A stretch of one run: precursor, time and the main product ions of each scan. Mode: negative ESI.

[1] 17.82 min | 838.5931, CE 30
281.2499 (100)
201.0777 (70)
295.2689 (43)
756.5927 (42)
237.0836 (41)
322.3910 (36)
98.9920 (34)
191.8829 (34)
549.1357 (34)

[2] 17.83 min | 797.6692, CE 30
100.9334 (100)
158.9753 (65)
101.9335 (27)
159.9764 (26)
159.0670 (7)
97.0662 (6)
101.0244 (5)

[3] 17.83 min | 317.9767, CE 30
59.0139 (100)
99.0454 (50)
87.0086 (35)
191.9857 (22)

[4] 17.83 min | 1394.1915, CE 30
216.5042 (100)
164.5276 (95)
976.0720 (95)
418.9388 (91)
256.4007 (84)
187.0771 (83)

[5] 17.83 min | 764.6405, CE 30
127.0407 (100)
127.0012 (78)
98.9392 (63)
83.0499 (45)
91.9747 (44)
113.0611 (42)
584.5111 (37)

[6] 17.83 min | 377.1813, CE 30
59.0139 (100)
65.4305 (42)
56.6418 (41)
58.6451 (41)
53.2048 (39)
53.2088 (38)
69.8449 (37)
171.6205 (36)

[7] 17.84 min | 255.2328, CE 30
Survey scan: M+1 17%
255.2326 (100)
173.0457 (1)

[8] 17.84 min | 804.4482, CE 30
124.9210 (100)
348.2597 (99)
354.7895 (97)
158.9758 (93)
102.0170 (92)
121.0283 (91)

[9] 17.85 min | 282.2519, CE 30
282.2523 (100)
103.5191 (8)
71.7964 (7)
77.3585 (6)
124.7984 (6)
90.2950 (6)
180.4517 (6)
96.9000 (6)
171.6886 (6)

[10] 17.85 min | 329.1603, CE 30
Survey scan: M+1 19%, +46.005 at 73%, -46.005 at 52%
59.0139 (100)
329.1628 (68)
143.0711 (49)
87.0090 (45)
141.9547 (24)
95.0927 (21)

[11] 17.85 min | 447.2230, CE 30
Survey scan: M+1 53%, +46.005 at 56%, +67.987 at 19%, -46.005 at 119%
59.0140 (100)
74.9240 (41)
99.0452 (41)
87.0086 (41)
175.2069 (38)
177.8580 (37)
445.0154 (36)

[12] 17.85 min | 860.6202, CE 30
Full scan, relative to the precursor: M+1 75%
787.6739 (100)
168.0431 (28)
786.6603 (24)
141.0172 (24)
468.4291 (22)
467.4279 (20)
295.2603 (17)
562.0131 (16)
95.0946 (14)
220.1064 (14)

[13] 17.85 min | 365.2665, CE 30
283.2631 (100)
365.2659 (16)
159.0695 (14)
218.8721 (11)

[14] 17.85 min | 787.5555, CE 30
295.2645 (100)
296.2676 (61)
267.2330 (59)
311.2959 (35)
268.2360 (27)
312.2986 (24)
339.3259 (17)
340.3293 (13)
281.2493 (9)
140.0122 (8)

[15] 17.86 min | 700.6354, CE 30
640.6107 (100)
271.1153 (62)
91.8877 (62)
250.7442 (59)
596.0120 (58)

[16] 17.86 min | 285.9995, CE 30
59.0137 (100)
52.2274 (24)

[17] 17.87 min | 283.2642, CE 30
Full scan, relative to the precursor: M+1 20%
283.2641 (100)
59.0139 (1)

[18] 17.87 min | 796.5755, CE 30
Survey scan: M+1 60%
100.9335 (100)
158.9753 (65)
127.0008 (36)
127.0406 (33)
668.6114 (16)
159.0663 (10)
336.7207 (8)
172.1805 (7)

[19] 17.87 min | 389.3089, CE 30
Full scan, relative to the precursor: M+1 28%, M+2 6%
59.0138 (100)
125.7353 (3)

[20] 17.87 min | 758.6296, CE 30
309.2799 (100)
281.2485 (18)
295.2637 (17)
466.3300 (9)
310.2838 (7)
89.0242 (7)
121.0294 (5)
668.6166 (5)
448.3216 (5)
88.0037 (4)

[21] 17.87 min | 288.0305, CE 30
59.0138 (100)
227.9729 (17)
203.9728 (11)
185.9623 (6)
228.9807 (4)

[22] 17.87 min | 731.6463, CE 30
671.6296 (100)
670.6240 (17)
669.6249 (11)
281.2502 (8)
282.2536 (7)
385.3596 (7)
384.3581 (6)
428.4011 (5)
386.3600 (4)
439.4000 (4)

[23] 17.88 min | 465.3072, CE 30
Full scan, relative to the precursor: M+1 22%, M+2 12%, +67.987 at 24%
59.0139 (100)
405.2882 (30)
214.1176 (12)
356.1952 (11)
134.0406 (9)

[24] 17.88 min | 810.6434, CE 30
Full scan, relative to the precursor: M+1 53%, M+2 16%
307.2641 (100)
141.0169 (65)
325.3125 (32)
143.0355 (28)
668.6201 (18)
293.2498 (16)
670.6318 (12)
143.9923 (10)
659.4411 (9)
143.0225 (9)

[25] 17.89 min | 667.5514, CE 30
383.3531 (100)
426.3953 (67)
438.3953 (49)
337.3479 (36)
253.2171 (23)
382.3691 (21)
241.2172 (20)
607.5873 (14)
650.6102 (13)
408.3843 (12)

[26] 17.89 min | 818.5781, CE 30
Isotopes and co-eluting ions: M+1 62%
148.9525 (100)
335.1370 (4)
131.0235 (4)
121.1302 (3)
150.0582 (3)
299.9602 (3)

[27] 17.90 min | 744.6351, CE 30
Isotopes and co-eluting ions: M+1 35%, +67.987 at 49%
668.6226 (100)
295.2647 (58)
281.2501 (45)
669.6290 (21)
303.2331 (15)
426.3971 (15)
378.7520 (12)
565.5122 (10)

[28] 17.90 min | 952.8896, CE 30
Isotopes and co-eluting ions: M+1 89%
668.6192 (100)
383.3524 (21)
669.6242 (17)
281.2487 (16)
426.3988 (8)
438.3987 (8)
536.4701 (7)
719.9252 (6)
136.1708 (6)
163.8670 (6)

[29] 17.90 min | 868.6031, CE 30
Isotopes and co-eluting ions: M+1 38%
267.2331 (100)
786.6022 (30)
339.3265 (26)
295.2648 (24)
311.2969 (10)
787.6039 (6)
268.2357 (4)
267.2704 (4)
536.3746 (4)
155.0715 (3)

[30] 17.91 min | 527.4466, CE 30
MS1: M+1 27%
527.4481 (100)
59.0138 (7)
68.9635 (6)
135.0688 (5)
61.9884 (5)

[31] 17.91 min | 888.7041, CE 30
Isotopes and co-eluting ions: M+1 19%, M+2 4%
829.6838 (100)
815.6647 (96)
168.0432 (72)
101.0238 (44)
828.6862 (44)
649.6277 (38)
255.2344 (33)
119.0347 (29)
317.8300 (25)
129.8970 (25)

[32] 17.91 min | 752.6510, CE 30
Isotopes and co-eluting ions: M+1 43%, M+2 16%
83.0251 (100)
158.1444 (15)
451.8784 (13)
465.2823 (12)

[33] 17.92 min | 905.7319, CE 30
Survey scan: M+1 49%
831.6912 (100)
168.0430 (39)
832.6984 (12)
830.6837 (11)
122.9856 (3)
169.0465 (3)

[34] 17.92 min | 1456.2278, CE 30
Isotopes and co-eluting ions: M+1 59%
267.2345 (100)
268.2375 (54)
787.6060 (45)
339.3273 (38)
1284.7496 (30)
1006.1318 (28)

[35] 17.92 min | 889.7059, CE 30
829.6879 (100)
815.6675 (88)
168.0436 (50)
649.6290 (29)
101.0246 (27)
255.2322 (22)
816.6623 (21)
553.3834 (21)
304.8441 (19)
608.1891 (19)

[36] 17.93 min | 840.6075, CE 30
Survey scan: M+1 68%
281.2487 (100)
309.2799 (59)
758.6052 (57)
295.2656 (25)
127.0760 (10)
765.3334 (7)
612.1022 (7)

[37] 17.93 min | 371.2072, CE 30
59.0139 (100)
371.2108 (51)
327.4144 (29)
87.0085 (28)

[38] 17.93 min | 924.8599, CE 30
668.6205 (100)
281.2506 (76)
669.6226 (47)
870.4794 (42)
184.2087 (37)

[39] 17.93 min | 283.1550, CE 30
201.0257 (100)

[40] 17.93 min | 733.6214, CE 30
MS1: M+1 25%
493.3354 (100)
725.9282 (100)
119.7769 (94)
145.9499 (93)

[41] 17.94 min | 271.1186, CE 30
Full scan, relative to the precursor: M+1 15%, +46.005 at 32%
271.1205 (100)
87.0089 (20)
174.7891 (17)

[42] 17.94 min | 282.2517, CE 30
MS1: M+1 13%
282.2521 (100)
201.0260 (12)
152.9389 (7)
61.9738 (6)

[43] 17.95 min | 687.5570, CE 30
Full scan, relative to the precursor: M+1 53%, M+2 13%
125.2134 (100)
130.5325 (97)
240.7306 (96)
80.6564 (96)
216.4586 (91)
96.6406 (91)
98.3676 (89)

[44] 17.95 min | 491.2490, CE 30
59.0139 (100)
57.0346 (61)
156.0888 (41)
104.0229 (39)
461.4985 (39)
449.3083 (38)
343.1684 (36)
293.2310 (34)

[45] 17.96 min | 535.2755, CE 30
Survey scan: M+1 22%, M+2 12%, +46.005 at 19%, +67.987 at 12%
338.0729 (100)
272.2767 (99)
101.8540 (97)
107.9326 (93)

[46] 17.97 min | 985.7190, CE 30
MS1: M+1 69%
141.0168 (100)
829.6798 (40)
830.6879 (10)
168.0434 (10)
758.6043 (5)

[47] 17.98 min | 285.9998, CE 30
59.0138 (100)
87.0090 (19)
103.9694 (14)

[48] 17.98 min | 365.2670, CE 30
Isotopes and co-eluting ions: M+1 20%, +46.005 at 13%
283.2644 (100)
365.2697 (16)
85.4372 (11)
52.6573 (11)
105.4249 (11)
86.0656 (11)
57.1460 (10)

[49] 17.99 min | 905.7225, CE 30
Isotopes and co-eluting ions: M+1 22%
831.6887 (100)
168.0431 (40)
830.6863 (16)
832.6974 (9)
169.0467 (7)
829.6816 (4)
122.9853 (3)

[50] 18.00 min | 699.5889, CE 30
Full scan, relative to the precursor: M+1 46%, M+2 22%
639.6071 (100)
78.7641 (47)
176.6040 (35)
127.6602 (35)
473.6330 (34)
92.5046 (33)
81.2474 (31)

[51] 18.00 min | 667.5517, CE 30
608.5966 (100)
607.5884 (97)
438.3946 (31)
254.2201 (28)
315.1351 (27)
203.8242 (23)

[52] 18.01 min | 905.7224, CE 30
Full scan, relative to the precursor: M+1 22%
832.6946 (100)
168.0431 (51)
831.6865 (40)
829.6786 (25)
830.6891 (13)
122.9863 (7)
460.2297 (6)
833.6981 (6)

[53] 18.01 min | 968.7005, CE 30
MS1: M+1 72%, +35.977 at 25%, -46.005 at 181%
288.9756 (100)
902.0723 (95)
445.4208 (93)
102.4837 (93)
118.3982 (89)

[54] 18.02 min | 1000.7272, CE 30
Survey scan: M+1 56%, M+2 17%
858.7061 (100)
141.0172 (74)
880.6917 (69)
466.4269 (65)
119.0353 (39)
696.6401 (29)
438.3938 (22)
530.0742 (22)
514.1964 (21)
460.2422 (21)

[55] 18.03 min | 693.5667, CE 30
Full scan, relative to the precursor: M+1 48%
100.9332 (100)
176.2335 (75)
322.3460 (71)
89.7037 (68)
74.4080 (67)
210.4588 (64)
98.6183 (63)
124.7866 (63)
86.8824 (54)

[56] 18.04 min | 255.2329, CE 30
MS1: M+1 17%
255.2327 (100)
173.0461 (1)

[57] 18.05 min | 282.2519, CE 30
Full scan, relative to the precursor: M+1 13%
282.2527 (100)
201.0262 (9)
78.3412 (7)
76.6625 (6)
55.0305 (6)
118.3637 (6)
116.3362 (6)

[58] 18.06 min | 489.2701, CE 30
59.0139 (100)
87.0086 (54)
100.9346 (43)
195.1305 (41)
362.2745 (38)
96.8713 (36)

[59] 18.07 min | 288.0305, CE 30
59.0138 (100)
227.9730 (15)
203.9729 (11)
185.9632 (4)
228.9805 (3)

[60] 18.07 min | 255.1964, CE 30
255.1984 (100)
57.0344 (8)

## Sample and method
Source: Caenorhabditis elegans
MS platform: Thermo Orbitrap ID-X Tribrid
Study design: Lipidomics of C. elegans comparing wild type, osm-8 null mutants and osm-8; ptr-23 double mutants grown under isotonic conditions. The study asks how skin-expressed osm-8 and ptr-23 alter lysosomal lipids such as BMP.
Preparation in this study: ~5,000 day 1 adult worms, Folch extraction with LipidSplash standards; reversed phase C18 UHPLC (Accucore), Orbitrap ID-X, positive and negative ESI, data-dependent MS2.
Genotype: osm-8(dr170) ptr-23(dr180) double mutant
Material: whole worms (day 1 adults)
Method: negative mode lipidomics, C18
Time: day 1 adult
Medium: NGM plates with OP50, 51 mM NaCl
Project: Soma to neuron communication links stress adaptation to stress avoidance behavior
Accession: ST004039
